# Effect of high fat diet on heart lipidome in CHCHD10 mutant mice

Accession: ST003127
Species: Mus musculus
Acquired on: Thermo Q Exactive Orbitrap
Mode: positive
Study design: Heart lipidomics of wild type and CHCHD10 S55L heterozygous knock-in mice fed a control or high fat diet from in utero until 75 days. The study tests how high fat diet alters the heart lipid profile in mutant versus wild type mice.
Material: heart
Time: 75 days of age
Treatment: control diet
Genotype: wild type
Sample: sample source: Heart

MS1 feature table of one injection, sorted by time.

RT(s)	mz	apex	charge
847	728.5232	1.3e6	-
847	874.6043	9.9e5	-
847	850.2501	6.7e5	-
847	892.5254	5.1e5	-
848	914.5214	1.3e6	-
850	853.0530	3.9e6	1
850	841.5522	2.3e6	2
850	985.6757	1.4e6	-
850	849.5426	1.4e6	2
850	826.5907	7.7e5	-
852	705.5511	1.5e6	-
852	829.9346	8.3e5	-
854	834.5258	5.3e6	1
855	434.7604	4.7e5	-
856	915.5251	7.5e5	-
857	736.4911	2.5e6	1
857	871.5249	1.2e6	-
857	939.5308	6.7e5	-
858	888.6226	1.3e6	1
860	910.5057	6.3e5	-
860	856.5111	5.2e5	-
860	810.5959	5.2e5	-
862	802.5344	4.2e6	1
862	897.4859	1.5e6	1
863	818.5088	1.3e6	1
863	903.4938	1.2e6	1
863	623.5020	1.1e6	1
863	795.5132	6.8e5	1
863	822.5643	5.2e5	-
863	706.5278	3.3e5	-
864	786.5997	6.4e5	-
864	890.6223	3.4e5	-
865	879.5652	6.7e5	-
865	817.4943	4.6e5	-
865	738.5057	4.4e5	-
866	727.5738	5.3e5	1
866	798.5632	3.9e5	1
866	338.3409	3.9e5	-
867	371.3152	3.5e6	-
867	834.4983	9.1e5	1
867	742.5381	3.3e5	-
869	929.5097	1.9e6	1
869	820.5825	9.5e5	1
869	723.5386	5.6e5	1
869	840.5745	5.1e5	-
869	941.4677	4.9e5	-
870	923.4997	2.1e6	1
870	703.5637	6.8e5	1
870	930.6046	6.7e5	1
870	850.5902	4.9e5	1
870	991.4809	3.9e5	-
871	906.5983	2.9e6	1
871	770.5106	1.2e6	1
871	945.4849	4.1e5	1
872	800.4612	1.0e6	1
872	843.5120	5.2e5	-
872	339.2886	4.3e5	1
873	784.4864	4.4e6	1
873	826.5342	3.3e6	1
873	621.4874	3.8e5	1
873	807.4728	3.0e5	1
874	752.5189	1.9e6	1
874	768.4929	4.9e5	1
874	1014.4892	3.1e5	-
876	842.5061	7.5e5	-
876	931.5180	3.6e5	-
877	834.6008	1.9e6	1
877	918.5375	3.0e5	1
878	928.5879	5.7e5	1
880	838.5350	5.2e5	-
881	689.5582	3.4e5	1
883	429.3719	3.0e6	1
884	814.5335	3.9e6	1
884	857.5163	3.4e6	1
884	784.5152	1.1e6	1
884	879.4952	8.5e5	1
884	831.5063	5.0e5	-
884	873.4828	4.9e5	-
884	899.5112	4.6e5	1
884	963.5433	3.2e5	1
885	704.5214	5.4e6	1
885	835.5303	3.0e6	1
885	726.5021	4.0e5	1
886	575.5025	5.4e6	1
886	788.5578	4.7e6	1
886	894.5403	8.5e5	1
886	932.7394	4.4e5	1
886	738.6467	4.0e5	-
887	863.5097	4.8e5	-
888	832.5079	6.5e5	1
888	422.7612	4.5e5	-
890	913.5262	3.6e6	1
890	896.5348	1.6e6	1
890	890.5215	7.5e5	1
890	850.6058	7.4e5	-
890	886.5065	6.3e5	1
890	965.5405	4.1e5	-
891	810.5268	2.5e6	1
891	864.6172	9.6e5	1
891	817.5593	8.5e5	2
